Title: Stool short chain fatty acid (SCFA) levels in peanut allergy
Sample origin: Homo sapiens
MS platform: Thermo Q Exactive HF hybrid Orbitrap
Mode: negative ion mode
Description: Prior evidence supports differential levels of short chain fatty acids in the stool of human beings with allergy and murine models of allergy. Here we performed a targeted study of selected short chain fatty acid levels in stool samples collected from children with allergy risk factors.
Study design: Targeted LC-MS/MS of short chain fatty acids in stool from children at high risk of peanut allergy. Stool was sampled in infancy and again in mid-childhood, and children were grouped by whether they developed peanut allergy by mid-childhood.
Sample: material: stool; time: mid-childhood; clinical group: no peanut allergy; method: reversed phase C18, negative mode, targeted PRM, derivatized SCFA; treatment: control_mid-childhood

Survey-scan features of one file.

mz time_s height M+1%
390.8746 317 8.4e3 -
171.0192 317 6.9e3 -
303.1676 317 6.3e3 -
433.8369 317 6.2e3 -
295.9054 317 6.0e3 -
345.9019 317 5.9e3 -
299.8412 317 5.2e3 -
160.9143 317 9.7e3 -
238.8707 317 7.3e3 -
345.8643 317 8.0e3 -
181.9312 317 5.1e3 -
234.9340 318 6.4e3 -
392.8465 318 6.0e3 -
171.9403 318 5.7e3 -
237.9243 318 5.5e3 -
199.0020 318 5.4e3 -
204.9662 318 7.8e3 -
268.9208 318 6.5e3 -
377.8577 318 6.3e3 -
244.9853 318 6.0e3 -
226.9000 318 6.0e3 -
282.0733 318 5.0e3 -
225.0015 318 4.9e3 -
340.1150 318 1.4e4 -
191.9295 318 7.1e3 -
202.9604 318 5.8e3 -
322.8931 318 5.4e3 -
231.8535 318 4.7e3 -
357.1056 319 1.4e4 -
362.0973 319 1.2e4 -
365.8892 319 9.3e3 -
244.8974 319 6.8e3 -
245.1029 319 6.7e3 -
462.8793 319 5.7e3 -
367.9066 319 5.5e3 -
219.8451 319 4.9e3 -
203.8439 319 4.6e3 -
330.0863 319 1.2e4 -
180.9228 319 8.8e3 -
168.9480 319 7.0e3 -
198.8849 319 6.6e3 -
161.0447 319 6.6e3 -
236.1038 319 6.2e3 -
267.9238 319 6.1e3 -
283.9293 319 5.0e3 -
203.0920 319 6.1e3 -
242.8746 319 6.1e3 -
180.8123 319 7.7e3 -
318.8750 319 7.2e3 -
273.0982 319 6.2e3 -
250.9156 319 6.1e3 -
320.8910 319 6.0e3 -
200.1287 319 5.8e3 -
195.9674 319 4.7e3 -
383.8517 320 7.7e3 -
226.9001 320 5.7e3 -
155.8732 320 1.5e4 -
392.8700 320 8.5e3 -
171.1019 320 6.6e3 -
463.8964 320 6.0e3 -
216.8889 320 5.8e3 -
202.9178 320 5.5e3 -
391.8971 320 5.4e3 -
163.0392 320 5.3e3 -
243.0872 320 5.0e3 -
298.8874 320 9.0e3 -
199.0019 320 5.3e3 -
175.0604 320 4.8e3 -
225.0616 321 6.5e3 -
391.8882 321 6.0e3 -
236.9120 321 5.4e3 -
299.8508 321 5.4e3 -
246.9233 321 6.7e3 -
208.9605 321 4.9e3 -
200.1286 321 4.7e3 -
174.9148 321 1.1e4 -
168.9230 321 4.6e3 -
217.0714 322 6.5e3 -
378.1422 322 6.7e3 -
379.9221 322 6.6e3 -
360.8580 322 5.1e3 -
239.1287 322 6.6e3 -
236.9362 322 6.3e3 -
172.8672 322 5.5e3 -
168.8354 322 5.3e3 -
227.1286 323 1.1e4 -
243.9560 323 7.9e3 -
172.9289 323 5.5e3 -
358.8611 323 4.9e3 -
241.1080 323 5.2e3 -
367.9066 323 4.6e3 -
345.9019 323 6.3e3 -
244.9395 323 5.3e3 -
281.8548 323 4.7e3 -
332.9323 323 4.6e3 -
160.9145 323 9.3e3 -
186.1129 323 5.2e3 -
194.9881 323 5.0e3 -
298.9012 323 4.6e3 -
180.9300 324 1.0e4 -
171.8312 324 7.3e3 -
168.9479 324 6.5e3 -
231.0872 324 6.0e3 -
391.8971 324 5.1e3 -
173.1176 324 5.0e3 -
236.9121 324 7.2e3 -
314.9241 324 6.3e3 -
203.8439 324 5.7e3 -
161.0447 324 5.7e3 -
398.8867 324 5.3e3 -
168.9194 324 6.1e3 -
244.8974 324 5.9e3 -
295.9054 324 5.7e3 -
358.8199 324 4.6e3 -
259.9095 324 4.6e3 -
222.9108 324 8.0e3 -
376.9040 324 7.3e3 -
226.9002 324 6.4e3 -
299.8508 324 5.3e3 -
312.9355 324 4.8e3 -
288.9006 325 7.1e3 -
185.9154 325 5.5e3 -
269.9062 325 4.6e3 -
272.8804 325 4.6e3 -
359.8528 325 5.9e3 -
321.9117 325 5.2e3 -
201.0763 325 9.2e3 -
168.9479 325 8.1e3 -
385.9393 326 6.1e3 -
236.1038 326 6.1e3 -
168.9230 327 6.9e3 -
186.9116 327 4.7e3 -
179.0342 327 6.2e3 -
433.8370 327 5.5e3 -
267.9238 327 5.0e3 -
174.9967 327 1.4e4 -
181.0159 327 8.9e3 -
191.9309 327 6.8e3 -
235.8597 327 6.6e3 -
226.1103 327 5.5e3 -
341.9058 327 5.0e3 -
198.8847 327 4.7e3 -
153.9323 328 7.6e3 -
462.8793 328 6.8e3 -
207.0117 328 1.5e4 -
180.9228 328 9.7e3 -
266.9101 328 6.8e3 -
388.8743 328 5.1e3 -
391.8971 328 4.9e3 -
199.0019 328 5.9e3 -
237.9243 328 5.7e3 -
324.9537 328 5.7e3 -
364.8780 328 5.7e3 -
283.9293 328 5.3e3 -
172.9817 328 5.1e3 -
234.9338 328 4.8e3 -
175.0604 329 5.0e3 -
354.0258 329 1.1e4 -
338.0608 329 8.0e3 -
389.8917 329 7.2e3 -
322.0353 329 7.0e3 -
180.8123 329 6.2e3 -
157.0861 329 6.1e3 -
322.0446 329 1.4e4 -
282.0264 329 8.4e3 -
220.9236 329 7.3e3 -
225.0644 329 2.1e4 -
368.9902 329 2.1e4 -
436.9778 329 1.2e4 -
323.9642 329 1.2e4 -
180.9295 329 9.8e3 -
152.0456 329 6.3e3 -
256.9206 329 6.0e3 -
314.9241 329 5.7e3 -
360.0429 330 1.9e4 -
321.9663 330 1.5e4 -
404.1457 330 1.3e4 -
159.8859 330 7.6e3 -
181.0153 330 7.6e3 -
187.0605 330 7.6e3 -
225.0015 330 5.3e3 -
466.0683 330 1.5e4 -
463.0633 330 1.1e4 -
171.0192 330 7.9e3 -
294.1098 330 7.8e3 -
427.1519 330 1.3e4 -
462.0550 330 9.6e3 -
465.0602 330 7.9e3 -
464.0525 331 7.5e3 -
364.1565 331 5.4e3 -
236.9121 331 5.8e3 -
186.1129 331 5.7e3 -
195.0633 331 7.1e3 -
377.8577 331 6.7e3 -
194.9881 331 5.7e3 -
198.8852 331 5.0e3 -
343.8937 332 6.8e3 -
239.1287 332 5.5e3 -
192.8898 332 5.5e3 -
433.8368 332 4.9e3 -
398.8868 332 4.8e3 -
179.0343 332 7.4e3 -
383.8517 332 6.5e3 -
202.9179 332 5.9e3 -
181.9312 332 5.4e3 -
218.0148 332 1.0e4 -
207.0507 332 5.7e3 -
332.9322 332 5.6e3 -
172.8672 332 4.9e3 -
350.8585 332 5.8e3 -
320.8910 332 5.7e3 -
216.8889 332 4.9e3 -
181.0377 333 9.3e3 -
277.9400 333 9.1e3 -
168.9478 333 6.9e3 -
168.9230 333 5.1e3 -
269.9062 333 4.9e3 -
390.8746 333 5.9e3 -
168.8354 333 5.6e3 -
186.8873 333 4.7e3 -
236.9362 333 6.6e3 -
375.8438 333 6.4e3 -
384.8940 333 6.0e3 -
420.8602 333 4.7e3 -
174.9143 334 1.4e4 -
424.8185 334 7.0e3 -
157.8713 334 6.3e3 -
341.9058 334 6.0e3 -
207.8777 334 5.5e3 -
178.0251 334 5.3e3 -
279.9378 334 4.8e3 -
269.0492 334 6.0e3 -
297.1531 334 1.3e4 -
239.8965 334 6.2e3 -
298.9012 334 5.6e3 -
248.0288 335 1.9e4 -
161.8932 335 6.9e3 -
280.9272 335 6.6e3 -
226.1103 335 4.9e3 -
235.8614 335 1.1e4 -
279.1099 335 6.0e3 -
259.9095 335 5.3e3 -
301.0753 335 4.9e3 -
256.9206 335 4.8e3 -
168.9480 335 7.4e3 -
200.1286 335 5.2e3 -
373.9054 335 4.8e3 -
189.0762 336 7.8e3 -
391.8972 336 4.7e3 -
201.1126 336 5.8e3 -
237.9243 336 5.7e3 -
239.9348 336 5.5e3 -
182.9453 336 5.2e3 -
250.9156 337 5.6e3 -
364.8780 337 5.1e3 -
231.0873 337 5.1e3 -
228.9938 337 5.0e3 -
345.9019 337 5.8e3 -
213.0764 337 5.4e3 -
209.0815 337 1.6e4 -
359.8527 337 6.2e3 -
255.0875 338 1.2e4 -
189.9205 338 6.6e3 -
171.0192 338 5.8e3 -
171.8312 338 5.8e3 -
168.9230 338 5.6e3 -
180.9294 338 1.1e4 -
207.9840 338 5.1e3 -
318.9523 338 4.8e3 -
170.8324 338 7.8e3 -
257.1031 338 7.3e3 -
219.9309 338 6.3e3 -
335.8965 338 6.1e3 -
355.8936 338 5.3e3 -
358.8611 338 5.0e3 -
173.1176 338 4.9e3 -
160.9144 339 8.6e3 -
387.8758 339 7.6e3 -
350.8585 339 7.0e3 -
168.9479 339 6.4e3 -
226.9001 339 6.2e3 -
253.1755 339 5.6e3 -
320.8911 339 5.2e3 -
268.9208 339 5.4e3 -
199.0019 339 4.6e3 -
244.8974 339 6.0e3 -
379.9221 339 5.5e3 -
193.9317 339 5.2e3 -
267.9238 339 5.2e3 -
176.8834 339 5.0e3 -
231.8710 339 4.6e3 -
314.9241 340 7.4e3 -
390.8746 340 6.7e3 -
355.8555 340 6.0e3 -
171.1019 340 5.5e3 -
176.8999 340 5.2e3 -
263.8894 340 4.7e3 -
163.0392 340 5.4e3 -
389.8918 340 5.3e3 -
179.9804 341 5.1e3 -
470.8861 341 5.9e3 -
226.1103 341 5.0e3 -
323.9093 341 1.0e4 -
390.9017 342 7.4e3 -
226.8998 342 5.7e3 -
160.9139 342 1.1e4 -
217.1078 342 9.7e3 -
195.0633 342 6.0e3 -
159.9643 342 5.7e3 -
271.0647 342 1.1e4 -
391.8970 342 6.1e3 -
174.9137 343 1.7e4 -
322.9137 343 1.7e4 -
342.9476 343 1.0e4 -
387.8759 343 9.9e3 -
168.9474 343 7.9e3 -
227.0922 343 7.6e3 -
200.9190 343 7.4e3 -
294.9698 343 1.6e4 -
235.0569 343 1.1e4 -
210.9366 343 9.0e3 -
171.0191 343 8.2e3 -
202.9176 343 5.4e3 -
165.9297 343 1.2e4 -
161.0447 343 8.9e3 -
312.0723 344 1.5e4 -
296.0560 344 1.4e4 -
282.9364 344 1.4e4 -
187.9337 344 1.3e4 -
316.8969 344 1.2e4 -
384.8846 344 8.8e3 -
452.8720 344 7.3e3 -
161.8931 344 6.0e3 -
318.8747 344 5.6e3 -
400.9094 344 1.6e4 -
300.9965 344 1.4e4 -
323.1361 344 1.3e4 -
340.0029 344 1.0e4 -
329.1546 344 9.7e3 -
157.0860 344 8.8e3 -
179.9021 344 6.9e3 -
303.9953 344 2.1e4 -
324.9425 344 1.7e4 -
230.8996 344 1.5e4 -
162.9115 344 1.1e4 -
315.0119 344 9.9e3 -
277.0022 344 9.0e3 -
191.9301 344 7.1e3 -
477.9734 345 2.2e4 -
415.9518 345 1.6e4 -
288.9724 345 1.6e4 -
431.1269 345 1.4e4 -
273.0981 345 9.2e3 -
316.8746 345 9.0e3 -
317.8921 345 8.4e3 -
208.9166 345 7.4e3 -
343.0066 345 7.2e3 -
181.0802 345 2.1e4 -
399.9571 345 1.9e4 -
153.0628 345 1.7e4 -
215.0921 345 1.5e4 -
234.0430 345 1.3e4 -
229.1078 345 1.1e4 -
297.0007 345 1.1e4 -
279.0000 345 1.0e4 -
390.9015 345 9.7e3 -
429.1205 345 9.3e3 -
452.0668 345 8.4e3 -
396.1627 345 2.1e4 -
228.9632 345 1.5e4 -
305.9935 345 1.4e4 -
333.0510 345 1.4e4 -
250.8873 345 1.3e4 -
236.0465 345 1.2e4 -
274.9603 345 1.2e4 -
179.0645 345 1.1e4 -
325.9064 345 9.4e3 -
313.1233 345 9.4e3 -
196.3430 345 9.4e3 -
379.9221 345 8.6e3 -
166.9254 345 7.5e3 -
171.9401 345 6.4e3 -
402.8988 345 1.9e4 -
277.0942 345 1.7e4 -
372.9961 345 1.7e4 -
322.9043 345 1.6e4 -
450.0713 345 1.5e4 -
296.9676 345 1.5e4 -
333.9667 345 1.3e4 -
282.9364 345 1.2e4 -
166.9424 345 1.2e4 -
273.0921 345 1.2e4 -
159.9642 345 1.1e4 -
197.8114 345 1.1e4 -
336.1030 345 1.0e4 -
150.0186 345 1.0e4 -
284.9247 345 1.0e4 -
235.1131 345 8.1e3 -
186.1129 345 7.7e3 -
179.9803 345 7.6e3 -
